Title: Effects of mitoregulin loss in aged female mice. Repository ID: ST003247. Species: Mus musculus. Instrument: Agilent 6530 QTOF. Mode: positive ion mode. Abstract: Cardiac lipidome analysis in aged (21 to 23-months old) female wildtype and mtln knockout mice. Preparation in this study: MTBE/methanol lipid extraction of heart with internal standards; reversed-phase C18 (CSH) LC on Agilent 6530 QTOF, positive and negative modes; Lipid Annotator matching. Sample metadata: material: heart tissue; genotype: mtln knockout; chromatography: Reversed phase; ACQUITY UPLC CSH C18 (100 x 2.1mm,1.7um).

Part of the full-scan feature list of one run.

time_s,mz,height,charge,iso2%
785,905.765,1.9e3,-,-
785,196.127,1.7e3,-,-
786,986.693,2.1e3,-,-
786,910.762,5.1e3,-,-
787,806.720,3.3e3,1,-
788,637.013,8.8e3,2,-
788,1022.810,4.1e3,-,-
789,934.783,2.1e4,1,-
789,1022.818,3.8e3,-,-
789,1273.020,3.6e3,-,-
789,976.826,1.7e4,-,-
789,688.601,9.8e3,1,17
789,369.350,3.3e3,-,-
789,240.152,2.1e3,-,-
790,941.698,2.2e4,1,-
790,832.736,1.1e4,1,-
790,963.811,2.2e3,-,-
791,1002.843,1.7e4,1,-
791,1028.859,5.7e3,-,-
791,988.817,2.6e3,-,-
791,1228.917,2.8e3,1,39
792,1019.728,2.5e3,1,-
793,866.738,4.2e3,1,-
793,1029.862,3.6e3,-,-
793,1001.820,2.8e3,-,-
794,928.760,2.6e4,-,-
794,929.789,9.3e3,-,-
794,989.845,1.7e4,-,-
794,930.812,4.0e3,-,-
795,1010.849,1.8e3,1,33
796,495.429,9.0e3,2,-
796,303.129,8.9e3,1,-
796,863.707,6.2e3,-,-
796,957.839,2.1e3,-,-
796,977.755,1.6e4,-,-
796,1042.875,1.0e4,1,-
796,1056.890,7.5e3,1,-
796,261.131,6.6e3,1,-
796,764.571,6.3e3,1,-
796,331.160,6.1e3,1,-
796,993.727,6.0e3,1,-
796,905.698,4.8e3,-,-
796,648.460,3.0e3,-,-
796,211.193,2.2e3,-,-
796,492.402,1.9e3,-,-
797,889.721,1.4e4,-,-
797,317.144,1.2e4,1,-
797,225.209,3.7e3,-,-
797,239.221,2.9e3,-,-
797,958.780,2.0e3,-,-
797,305.157,2.0e3,-,-
798,768.703,7.7e3,1,16
798,800.681,2.2e3,1,-
798,984.812,1.7e3,-,-
798,839.783,1.6e3,-,-
799,882.750,8.0e3,1,-
799,913.757,2.8e3,-,-
799,1421.010,2.3e3,1,-
799,1023.823,2.3e3,-,-
800,864.799,1.3e4,1,22
800,878.812,9.5e3,1,-
800,1447.028,6.3e3,1,41
801,995.731,3.4e3,-,-
801,910.782,2.5e4,1,22
801,978.843,2.2e4,1,-
801,970.730,1.3e4,1,-
801,369.352,5.8e3,1,-
801,965.825,2.3e3,-,-
801,1456.014,1.9e3,1,41
802,969.730,1.9e4,1,32
802,242.285,2.2e3,-,-
802,1021.741,2.0e3,-,-
803,1473.045,6.2e3,1,43
803,1474.041,5.2e3,1,-
803,1010.872,3.2e3,-,-
803,1456.027,1.7e3,1,-
803,807.572,1.6e3,1,-
804,825.694,1.3e4,1,19
804,1068.889,2.1e3,1,62
804,1084.872,1.7e3,1,-
804,963.811,2.0e3,-,-
805,841.667,3.6e3,1,29
805,1654.406,2.8e3,1,82
805,1499.064,2.6e3,1,45
805,939.759,2.4e3,-,-
805,1003.780,1.9e3,-,-
806,867.683,1.6e4,1,27
806,1024.833,6.5e3,1,34
806,888.789,2.9e3,-,-
806,960.803,1.1e4,1,-
806,1680.421,8.0e3,1,73
807,1044.891,5.3e3,1,31
807,1058.902,3.3e3,1,-
807,861.755,2.9e3,-,-
808,289.293,3.4e3,-,-
809,914.795,6.9e3,1,-
809,224.125,3.1e3,-,-
809,1040.780,2.9e3,-,-
810,945.853,2.6e4,-,-
810,959.872,1.5e4,-,-
